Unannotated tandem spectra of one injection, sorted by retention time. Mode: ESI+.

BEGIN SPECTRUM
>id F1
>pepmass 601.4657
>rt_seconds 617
	601.4669(100)
	599.4667(21)
	165.1116(20)
	555.4407(18)
	598.4722(17)
	557.4523(17)
	111.0587(15)
	133.1143(15)
	599.4282(14)
	123.1154(13)
	599.5473(13)
	199.1354(13)
	471.3024(13)
	559.3547(13)
	155.0328(12)
	257.1860(12)
	560.4554(12)
	263.1657(12)
	61.0229(12)
	321.2320(12)
	169.1331(12)
	213.0160(12)
END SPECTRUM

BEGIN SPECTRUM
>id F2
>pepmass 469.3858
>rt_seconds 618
	469.3829(100)
	109.1001(17)
	467.5356(16)
	466.5371(12)
	95.0830(11)
	427.2743(11)
	156.0390(10)
	436.4756(10)
	92.9589(10)
	254.2896(10)
	292.2700(10)
	213.0998(10)
	152.1012(9)
	379.3531(9)
	192.1758(9)
	224.9931(9)
	341.3087(9)
	155.1365(9)
	119.0828(8)
	172.1173(8)
	332.1461(8)
	229.1206(8)
END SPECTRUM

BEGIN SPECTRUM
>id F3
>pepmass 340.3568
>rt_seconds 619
	340.3558(100)
	88.0735(15)
	284.2947(12)
	105.0829(11)
	285.1069(11)
	121.0286(10)
	180.0983(9)
	216.0818(9)
	163.1149(9)
	174.1723(8)
	110.0950(8)
	186.1830(7)
	271.1580(7)
	103.0550(7)
	100.1100(7)
	211.1053(7)
	279.1471(7)
	285.2974(7)
	88.0073(7)
	227.1063(7)
	305.1737(6)
	128.1457(6)
END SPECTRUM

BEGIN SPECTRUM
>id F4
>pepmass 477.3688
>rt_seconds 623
	475.3346(100)
	173.1093(69)
	475.3729(63)
	174.1177(62)
	429.3677(61)
	299.2792(58)
	95.0485(58)
	101.0712(54)
	314.1502(54)
	347.1704(54)
	195.1197(53)
	209.1523(53)
	193.0290(52)
	221.1877(52)
	255.1313(52)
	201.1662(51)
	146.9874(50)
	464.5178(50)
	121.0171(49)
	147.1176(49)
	431.3842(49)
	104.9263(48)
END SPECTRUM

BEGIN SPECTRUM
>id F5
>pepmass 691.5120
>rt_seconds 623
	691.5109(100)
	689.4961(43)
	441.3022(24)
	579.3885(16)
	580.3901(14)
	275.1273(13)
	553.5134(13)
	219.2114(13)
	403.3631(11)
	147.0742(11)
	279.2376(10)
	109.1172(10)
	338.1481(10)
	549.6432(10)
	271.1424(10)
	85.1004(10)
	227.1999(10)
	523.6098(10)
	260.1951(10)
	151.0739(9)
	239.2476(9)
	351.1857(9)
END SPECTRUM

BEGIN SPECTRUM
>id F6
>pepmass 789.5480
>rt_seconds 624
	184.0732(100)
	789.5471(65)
	185.0737(11)
	787.5945(5)
	786.5809(5)
	104.1093(4)
	323.1161(4)
	86.0961(3)
	279.0869(3)
	376.1744(3)
	269.1068(3)
	286.3136(3)
	373.3077(3)
	124.0908(3)
	202.0410(3)
	654.4786(3)
	604.5472(3)
	218.1030(3)
	677.4268(3)
	787.4708(3)
	135.1172(3)
	227.2146(3)
END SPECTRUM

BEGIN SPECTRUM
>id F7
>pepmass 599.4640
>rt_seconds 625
	599.4659(100)
	319.2253(19)
	597.4501(15)
	556.3974(11)
	322.2413(10)
	307.1952(8)
	118.0880(8)
	596.4639(8)
	286.3204(7)
	304.2852(7)
	379.1877(7)
	261.2379(7)
	81.0691(7)
	542.5911(7)
	553.2183(7)
	121.1018(7)
	289.8528(7)
	178.0795(7)
	304.2522(7)
	365.3011(7)
	164.1145(6)
	191.0976(6)
END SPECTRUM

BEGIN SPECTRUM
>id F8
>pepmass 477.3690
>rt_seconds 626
	250.1139(100)
	431.3466(95)
	475.3265(94)
	153.0838(82)
	180.1920(79)
	241.1636(78)
	475.3734(75)
	91.0503(68)
	109.1019(67)
	125.0838(67)
	122.1047(66)
	98.0681(65)
	213.0075(64)
	204.1799(62)
	162.1317(61)
	346.9886(61)
	111.0839(59)
	101.0711(58)
	474.3112(58)
	191.1059(57)
	233.1163(57)
	346.3187(56)
END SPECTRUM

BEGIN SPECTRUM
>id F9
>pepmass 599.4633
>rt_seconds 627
	599.4625(100)
	319.2249(36)
	597.4461(29)
	321.2401(21)
	207.1733(16)
	316.1862(15)
	108.9822(14)
	118.0872(14)
	125.1351(14)
	244.2264(14)
	175.1500(14)
	181.1246(13)
	312.3206(13)
	332.8468(13)
	101.0672(13)
	119.0925(13)
	322.2436(13)
	361.2172(12)
	372.2180(12)
	322.2950(12)
	440.0393(12)
	95.0833(12)
END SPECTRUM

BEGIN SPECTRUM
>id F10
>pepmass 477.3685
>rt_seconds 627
	475.3407(100)
	475.3749(68)
	150.1127(64)
	161.1361(64)
	106.0758(62)
	139.1255(61)
	95.0822(56)
	121.0114(56)
	166.1018(56)
	339.2894(56)
	321.2681(54)
	91.0525(54)
	163.1103(54)
	217.1296(52)
	366.3316(52)
	474.4283(51)
	109.1005(50)
	101.0672(49)
	108.0483(49)
	221.1906(49)
	293.2778(48)
	97.1016(46)
END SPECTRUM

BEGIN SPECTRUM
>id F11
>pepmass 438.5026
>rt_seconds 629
	438.5028(100)
	315.1562(44)
	419.3851(28)
	171.1142(22)
	436.4604(16)
	271.0113(15)
	435.2860(14)
	124.0943(14)
	191.1801(14)
	324.3323(14)
	203.1814(13)
	125.1350(13)
	316.1633(13)
	139.1131(12)
	147.1102(12)
	257.2629(12)
	194.1185(11)
	214.2569(11)
	109.1026(11)
	160.0805(11)
	390.3901(11)
	241.2191(11)
END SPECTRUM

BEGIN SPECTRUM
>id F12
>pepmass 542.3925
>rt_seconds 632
	124.0862(100)
	125.0724(33)
	441.2975(18)
	123.0907(14)
	137.1346(14)
	140.1516(14)
	282.3232(14)
	540.6130(14)
	321.3171(13)
	539.4044(13)
	121.1029(12)
	207.1756(12)
	146.1014(12)
	233.2402(12)
	398.3789(12)
	126.0637(11)
	97.1076(11)
	149.0148(11)
	189.0692(11)
	331.2267(11)
	539.5916(11)
	122.1178(11)
END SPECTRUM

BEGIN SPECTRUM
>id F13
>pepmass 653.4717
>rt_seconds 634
	651.4574(100)
	317.2042(42)
	653.4686(33)
	373.2347(25)
	263.2531(14)
	87.0457(13)
	170.0700(13)
	97.0627(13)
	255.9407(13)
	498.3747(12)
	315.2281(12)
	119.0857(11)
	214.1865(11)
	149.0935(11)
	523.2941(11)
	650.4830(11)
	223.9389(11)
	377.3349(11)
	634.5767(11)
	101.0689(10)
	347.2506(10)
	441.7074(10)
END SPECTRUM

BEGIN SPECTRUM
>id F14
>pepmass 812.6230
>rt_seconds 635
	184.0723(100)
	353.1599(33)
	409.2259(17)
	279.0837(16)
	337.2708(12)
	812.6204(12)
	354.1691(11)
	185.0765(11)
	298.1062(11)
	481.3314(10)
	810.6039(8)
	113.1317(8)
	311.0849(7)
	403.2545(7)
	338.2791(7)
	119.0902(7)
	275.0609(7)
	263.2657(7)
	143.1112(7)
	184.8376(6)
	235.0985(6)
	156.1883(6)
END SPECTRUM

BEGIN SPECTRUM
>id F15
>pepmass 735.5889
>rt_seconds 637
	391.2565(100)
	521.3969(56)
	409.2657(50)
	184.0708(45)
	522.3958(31)
	597.4963(29)
	392.2574(29)
	441.2899(25)
	234.1160(25)
	80.0788(23)
	732.4097(23)
	733.6304(23)
	104.0667(22)
	733.5247(22)
	299.7538(22)
	382.1703(21)
	490.3941(21)
	569.4141(21)
	732.5164(21)
	213.2108(20)
	477.4249(20)
	441.3537(20)
END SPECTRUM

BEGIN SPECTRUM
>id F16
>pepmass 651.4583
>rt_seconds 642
	651.4613(100)
	230.1366(17)
	264.2709(15)
	317.2096(9)
	318.2116(9)
	373.2348(9)
	369.3244(7)
	648.5188(7)
	335.2672(7)
	375.3925(6)
	253.2646(6)
	336.2727(6)
	301.1478(6)
	344.3279(6)
	93.0666(6)
	487.3309(6)
	175.1053(6)
	187.1640(6)
	105.0703(5)
	160.0856(5)
	232.2159(5)
	71.8942(5)
END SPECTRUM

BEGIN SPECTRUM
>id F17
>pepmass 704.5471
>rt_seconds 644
	304.1546(100)
	704.5480(89)
	184.0740(72)
	322.1654(65)
	434.2888(61)
	350.1610(58)
	462.2844(58)
	286.1450(55)
	435.2960(35)
	287.1443(28)
	546.4163(21)
	436.2990(19)
	190.1247(17)
	217.0830(17)
	281.1409(17)
	245.1171(16)
	276.1618(15)
	592.4227(15)
	368.1667(13)
	80.9743(13)
	162.0889(13)
	279.0870(13)
END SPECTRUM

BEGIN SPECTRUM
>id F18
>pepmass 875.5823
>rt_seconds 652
	875.5826(100)
	392.1701(33)
	306.1192(25)
	379.1792(25)
	306.1852(22)
	871.6131(21)
	385.3315(20)
	243.1182(19)
	221.0868(19)
	873.6157(19)
	527.6326(19)
	184.0706(17)
	872.6155(17)
	397.1898(17)
	287.0874(17)
	439.1913(17)
	211.1661(16)
	328.1562(16)
	214.1460(15)
	323.1134(15)
	188.0948(15)
	763.4495(15)
END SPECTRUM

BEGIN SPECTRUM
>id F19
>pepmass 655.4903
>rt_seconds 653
	655.4920(100)
	653.4770(30)
	319.2267(17)
	375.2507(17)
	592.4890(16)
	135.1149(13)
	546.9989(10)
	106.0819(9)
	321.2484(9)
	166.0761(8)
	558.7913(8)
	338.2977(8)
	555.4601(8)
	137.1326(8)
	232.1335(8)
	313.2029(8)
	336.2549(8)
	384.2481(7)
	637.5814(7)
	503.4388(7)
	347.1701(7)
	105.1096(7)
END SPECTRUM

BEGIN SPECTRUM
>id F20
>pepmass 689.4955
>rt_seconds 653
	689.4975(100)
	578.3686(23)
	577.3695(20)
	579.3846(15)
	465.2455(10)
	97.0374(9)
	651.6062(9)
	149.1400(8)
	578.4524(8)
	196.0731(8)
	237.8014(8)
	241.1081(8)
	435.1283(8)
	515.3591(8)
	124.0854(8)
	241.0717(7)
	315.1387(7)
	499.4727(7)
	233.1345(7)
	169.0274(7)
	249.1812(7)
	301.1422(7)
END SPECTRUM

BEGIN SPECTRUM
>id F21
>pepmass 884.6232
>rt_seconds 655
	884.6208(100)
	392.1598(22)
	279.0792(22)
	375.1577(16)
	137.0490(15)
	409.2249(15)
	423.2728(14)
	465.2940(14)
	297.1069(12)
	353.1561(12)
	115.0833(12)
	393.2273(12)
	337.1400(11)
	216.1788(11)
	551.3409(10)
	751.6529(10)
	854.5181(10)
	307.1920(10)
	300.1912(10)
	374.1605(9)
	512.1381(9)
	781.5644(9)
END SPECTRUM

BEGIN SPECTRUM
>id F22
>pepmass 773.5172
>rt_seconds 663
	184.0732(100)
	773.5143(34)
	639.4963(22)
	355.0701(19)
	297.0997(14)
	300.0656(11)
	631.5667(10)
	275.1696(10)
	736.9548(10)
	630.5500(9)
	103.9003(9)
	298.2821(9)
	458.2662(9)
	137.1371(9)
	325.2166(9)
	185.0752(9)
	217.1615(9)
	371.1012(9)
	307.1112(9)
	355.1821(9)
	771.5807(9)
	121.1030(8)
END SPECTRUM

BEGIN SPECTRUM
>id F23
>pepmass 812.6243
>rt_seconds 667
	279.0885(100)
	297.0976(86)
	184.0713(61)
	810.6033(43)
	353.1638(41)
	298.1014(36)
	809.6127(25)
	812.6232(23)
	261.0721(20)
	188.0785(19)
	87.0941(19)
	188.1494(18)
	290.1586(18)
	409.2159(17)
	214.1519(17)
	251.0938(17)
	146.9823(16)
	233.0800(16)
	159.1335(16)
	281.0903(16)
	465.2842(16)
	422.3156(15)
END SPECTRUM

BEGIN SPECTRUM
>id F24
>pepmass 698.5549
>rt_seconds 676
	253.0699(100)
	181.0502(60)
	309.1331(28)
	209.0816(27)
	639.4957(26)
	235.0612(26)
	254.0751(25)
	191.0720(21)
	640.4937(19)
	327.1608(16)
	327.1402(15)
	207.0640(15)
	225.0756(15)
	163.0757(13)
	440.3013(12)
	253.1344(11)
	183.0959(11)
	599.5083(11)
	192.0809(10)
	153.0541(10)
	236.0632(10)
	135.0752(9)
END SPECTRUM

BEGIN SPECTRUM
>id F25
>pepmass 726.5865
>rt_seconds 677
	253.0703(100)
	327.1433(35)
	309.1341(26)
	254.0704(21)
	723.6440(19)
	124.0853(18)
	181.0815(18)
	639.4914(17)
	166.1067(14)
	235.0613(14)
	359.2021(14)
	229.1482(14)
	181.0467(14)
	213.2192(14)
	333.2853(13)
	279.7024(13)
	311.2989(13)
	132.0843(12)
	331.1803(12)
	551.3978(12)
	163.0822(12)
	209.0775(12)
END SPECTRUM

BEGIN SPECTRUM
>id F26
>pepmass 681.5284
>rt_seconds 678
	253.0694(100)
	181.0490(60)
	207.0653(40)
	209.0812(28)
	235.0616(23)
	309.1357(18)
	163.0746(17)
	115.1236(16)
	134.1161(14)
	225.0782(13)
	327.1394(13)
	226.0861(13)
	134.0632(12)
	134.0908(12)
	149.0573(12)
	291.1128(12)
	296.1574(11)
	679.5973(11)
	255.0768(11)
	263.2347(11)
	254.0738(11)
	421.2703(11)
END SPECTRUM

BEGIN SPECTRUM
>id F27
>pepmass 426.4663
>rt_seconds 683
	426.4641(100)
	244.2594(30)
	226.2496(20)
	424.1399(20)
	424.4634(19)
	409.4030(18)
	119.0925(15)
	150.1053(15)
	254.2781(14)
	94.0703(13)
	227.2536(13)
	165.0913(13)
	179.1023(13)
	408.4690(13)
	275.1667(13)
	123.1250(12)
	95.0852(12)
	195.1695(12)
	231.0994(12)
	113.1001(12)
	147.1126(12)
	424.3610(12)
END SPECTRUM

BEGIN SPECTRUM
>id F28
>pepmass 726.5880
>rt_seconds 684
	253.0707(100)
	181.0504(34)
	327.1423(26)
	163.0739(25)
	254.0734(23)
	271.0816(13)
	207.0645(13)
	440.2762(13)
	439.2686(12)
	328.1473(11)
	105.0689(11)
	127.1152(10)
	309.1346(10)
	266.0894(10)
	639.4937(10)
	259.2037(10)
	123.0403(9)
	382.0228(9)
	383.2209(9)
	506.3290(9)
	110.0702(9)
	167.0922(9)
END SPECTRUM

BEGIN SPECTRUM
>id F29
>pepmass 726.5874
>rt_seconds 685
	253.0706(100)
	327.1454(29)
	181.0482(29)
	235.0624(23)
	254.0753(21)
	207.0638(18)
	640.4982(13)
	191.0679(13)
	181.0852(12)
	209.0815(12)
	309.1323(11)
	281.1286(10)
	328.1496(10)
	726.5857(10)
	327.1917(9)
	623.3953(8)
	163.0741(8)
	94.9651(8)
	394.1736(7)
	252.9925(7)
	135.0751(7)
	209.0372(7)
END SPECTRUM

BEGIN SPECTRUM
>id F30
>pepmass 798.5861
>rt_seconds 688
	798.5807(100)
	339.3003(21)
	184.0714(19)
	310.1313(16)
	376.6605(12)
	602.4573(11)
	337.1799(11)
	150.0615(11)
	113.1297(10)
	151.0762(10)
	686.4620(10)
	219.1739(10)
	181.0476(10)
	218.1237(10)
	387.0979(10)
	515.3095(10)
	116.0684(9)
	327.1438(9)
	608.3602(9)
	159.1212(9)
	253.0686(9)
	736.5135(9)
END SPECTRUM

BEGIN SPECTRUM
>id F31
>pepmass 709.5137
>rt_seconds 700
	663.4516(100)
	705.5129(100)
	551.3272(75)
	607.3897(70)
	608.3943(49)
	706.5157(47)
	495.2660(43)
	552.3221(35)
	665.4572(23)
	664.4597(22)
	496.2699(21)
	609.4006(19)
	709.5223(17)
	209.0888(17)
	305.1589(16)
	193.1945(15)
	265.2921(15)
	414.4039(14)
	707.4809(14)
	155.0082(14)
	273.0899(14)
	427.2650(14)
END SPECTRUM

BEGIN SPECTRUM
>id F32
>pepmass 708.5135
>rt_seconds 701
	705.5195(100)
	704.5181(99)
	607.3910(46)
	608.3954(31)
	664.4581(28)
	495.2685(27)
	551.3283(26)
	663.4537(26)
	593.3945(21)
	706.5225(17)
	708.5217(15)
	552.3334(14)
	592.3920(14)
	439.1998(11)
	639.4976(10)
	665.4487(10)
	496.2618(9)
	704.6501(9)
	189.1272(8)
	497.2810(8)
	339.2822(8)
	205.1128(7)
END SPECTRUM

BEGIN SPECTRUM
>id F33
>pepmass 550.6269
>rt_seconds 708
	550.6271(100)
	270.2798(16)
	548.5095(14)
	282.3220(11)
	542.4334(11)
	164.1552(11)
	107.0889(10)
	351.2671(10)
	270.2458(10)
	352.3185(10)
	228.2314(10)
	95.0851(10)
	175.1443(10)
	518.5088(9)
	534.5602(9)
	151.0956(9)
	359.3340(9)
	501.3800(9)
	272.1445(9)
	341.1700(9)
	95.0096(9)
	184.0710(9)
END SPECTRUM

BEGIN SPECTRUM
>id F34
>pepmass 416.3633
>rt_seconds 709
	151.0754(100)
	150.0680(34)
	416.3651(21)
	123.0773(15)
	152.0789(14)
	191.1059(12)
	176.0925(12)
	333.1541(11)
	95.0481(10)
	122.0739(10)
	302.1461(9)
	343.2838(9)
	132.0932(9)
	164.0783(9)
	233.1946(9)
	149.1153(9)
	175.1205(9)
	107.0483(8)
	137.0555(8)
	205.1206(8)
	133.1003(8)
	239.2006(8)
END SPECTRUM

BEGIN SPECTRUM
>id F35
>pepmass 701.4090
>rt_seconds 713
	701.4090(100)
	635.4638(67)
	591.3868(38)
	636.4620(33)
	253.0694(30)
	163.0721(27)
	235.0644(23)
	309.1403(23)
	209.0859(22)
	255.0834(22)
	663.4639(20)
	254.0705(20)
	564.1608(20)
	699.5765(20)
	308.2726(19)
	181.0500(18)
	440.3017(18)
	119.0838(18)
	184.0872(18)
	179.0730(17)
	152.1089(16)
	126.0863(15)
END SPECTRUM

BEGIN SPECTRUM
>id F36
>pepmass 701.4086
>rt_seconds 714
	701.4051(100)
	635.4619(36)
	636.4757(34)
	205.1068(27)
	253.0706(22)
	225.0717(20)
	291.1707(18)
	191.0645(15)
	551.3247(15)
	254.1096(15)
	235.0718(14)
	296.1508(14)
	254.0773(14)
	309.1352(13)
	566.2731(13)
	512.1553(12)
	608.3848(12)
	181.0496(12)
	593.3918(12)
	600.5020(12)
	227.1965(11)
	443.0043(11)
END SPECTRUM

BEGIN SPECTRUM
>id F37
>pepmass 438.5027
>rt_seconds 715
	438.5018(100)
	230.0671(14)
	242.2793(11)
	214.2588(11)
	188.2150(8)
	97.1040(8)
	95.0871(7)
	106.0676(7)
	267.2253(7)
	270.3103(7)
	403.3188(7)
	346.2854(7)
	339.3259(7)
	310.3073(7)
	402.7720(7)
	310.1848(6)
	254.2460(6)
	193.1227(6)
	353.1849(6)
	436.1904(6)
	219.2083(5)
	240.1152(5)
END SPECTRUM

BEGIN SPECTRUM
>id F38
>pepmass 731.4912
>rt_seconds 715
	687.4406(100)
	686.4401(85)
	688.4440(21)
	551.3223(13)
	685.4358(12)
	663.4410(8)
	339.2884(7)
	607.3929(7)
	687.8648(6)
	690.2233(5)
	685.6196(4)
	685.7029(4)
	689.4507(4)
	729.4734(4)
	641.6333(4)
	688.5375(4)
	685.4973(4)
	636.5127(4)
	173.1327(3)
	683.9967(3)
	686.3433(3)
	687.6006(3)
END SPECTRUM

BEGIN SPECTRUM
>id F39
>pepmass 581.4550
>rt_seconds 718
	581.4507(100)
	301.2175(19)
	578.6611(15)
	537.5750(14)
	303.2299(12)
	217.1239(10)
	304.2274(10)
	270.2853(10)
	343.3071(10)
	284.2961(9)
	310.8156(9)
	360.2773(9)
	578.5247(8)
	302.2232(8)
	322.2810(8)
	109.1026(8)
	579.3412(8)
	579.8068(8)
	522.5960(8)
	207.1763(8)
	267.2256(8)
	191.1748(7)
END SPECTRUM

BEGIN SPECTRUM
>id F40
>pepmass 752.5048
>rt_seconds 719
	663.4538(100)
	607.3914(92)
	551.3290(86)
	495.2650(56)
	608.3964(43)
	552.3403(33)
	664.4509(33)
	709.3888(26)
	712.3853(22)
	195.0059(20)
	47.9299(19)
	609.3890(18)
	695.3881(18)
	420.1623(18)
	249.1438(16)
	665.4647(16)
	121.0661(15)
	283.2112(15)
	425.3365(15)
	582.4497(14)
	88.1114(14)
	581.4561(14)
END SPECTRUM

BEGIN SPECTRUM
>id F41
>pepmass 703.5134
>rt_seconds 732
	703.5115(100)
	607.3932(43)
	701.4158(40)
	663.4557(39)
	495.2680(32)
	551.3276(29)
	591.3851(27)
	133.0872(18)
	552.3174(13)
	383.3175(12)
	253.0684(11)
	701.5341(11)
	184.0752(10)
	563.4988(10)
	406.2664(9)
	303.1360(9)
	635.4652(9)
	189.1571(8)
	608.3778(8)
	192.0276(8)
	435.3524(8)
	247.1989(8)
END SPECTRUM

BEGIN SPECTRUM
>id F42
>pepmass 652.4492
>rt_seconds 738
	495.2641(100)
	551.3298(77)
	607.3938(45)
	608.3965(34)
	496.2686(25)
	439.2075(24)
	205.1324(24)
	552.3328(17)
	609.3972(16)
	339.2899(15)
	601.5107(15)
	355.3247(14)
	419.3674(14)
	591.4178(14)
	101.0689(14)
	548.4081(13)
	603.4819(13)
	321.2214(12)
	649.5373(12)
	248.1998(12)
	267.0497(12)
	493.3827(12)
END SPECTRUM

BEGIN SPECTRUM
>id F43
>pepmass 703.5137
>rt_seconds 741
	703.5129(100)
	101.0714(38)
	701.4023(33)
	663.4511(29)
	551.3370(20)
	701.5508(17)
	133.0824(16)
	224.0199(15)
	495.2595(15)
	98.0701(14)
	608.3853(14)
	578.5051(14)
	184.0759(13)
	374.2494(13)
	428.3218(13)
	607.3954(13)
	480.2652(13)
	657.5159(13)
	659.5563(13)
	255.0867(12)
	322.2807(12)
	436.3113(12)
END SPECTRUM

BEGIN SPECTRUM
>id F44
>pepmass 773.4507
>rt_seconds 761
	637.4763(100)
	184.0773(41)
	638.4776(32)
	177.1336(15)
	103.0793(14)
	162.9958(13)
	359.0287(13)
	637.5912(13)
	301.2764(12)
	207.1014(12)
	323.1194(11)
	479.2544(11)
	95.0812(11)
	89.0585(11)
	362.0368(11)
	371.0983(11)
	313.2834(10)
	471.2376(10)
	485.3310(9)
	771.5837(9)
	110.0721(9)
	207.0328(9)
END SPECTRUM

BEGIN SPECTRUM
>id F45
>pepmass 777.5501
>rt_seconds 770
	777.5520(100)
	638.4795(51)
	637.4774(35)
	184.0727(23)
	185.0782(23)
	355.0793(22)
	445.1195(21)
	338.2718(17)
	497.3055(16)
	162.9958(16)
	185.1269(16)
	313.2758(15)
	639.4687(15)
	356.0669(13)
	415.3064(13)
	188.1030(13)
	208.0638(13)
	436.3062(12)
	458.3685(12)
	95.0812(12)
	223.0638(12)
	502.2299(12)
END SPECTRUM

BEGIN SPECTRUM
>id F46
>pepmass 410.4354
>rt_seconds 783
	410.4365(100)
	157.1014(17)
	158.1504(16)
	213.9426(16)
	399.3125(15)
	159.1938(15)
	230.1001(14)
	244.1453(14)
	159.1587(14)
	261.1157(14)
	86.0971(13)
	125.1349(13)
	169.0996(13)
	272.1510(12)
	184.0790(11)
	186.2201(11)
	229.0880(11)
	363.2673(11)
	121.1008(11)
	270.2001(11)
	85.1003(11)
	139.0245(11)
END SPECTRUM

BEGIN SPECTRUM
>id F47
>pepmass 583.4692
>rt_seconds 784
	583.4727(100)
	581.5162(26)
	303.2280(21)
	537.5820(18)
	321.1505(13)
	99.0727(13)
	141.0736(13)
	536.5719(13)
	240.1306(13)
	545.3127(13)
	96.0822(12)
	102.0728(12)
	107.0875(12)
	415.2421(12)
	172.8791(11)
	277.1321(11)
	165.1629(11)
	310.2233(11)
	117.0899(11)
	209.0889(11)
	305.0043(11)
	301.1561(10)
END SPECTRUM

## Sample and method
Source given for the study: Homo sapiens
MS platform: maXis
Study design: Co-cultures of cystic fibrosis sputum samples with fermented food samples were grown in the WinCF system. Designs include fermented foods alone, sputum alone, sputum with food, and fermented foods at varying pH.
Sample: material: fermented food; food sample: FF12
Data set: CF Sputum vs. Food
Repository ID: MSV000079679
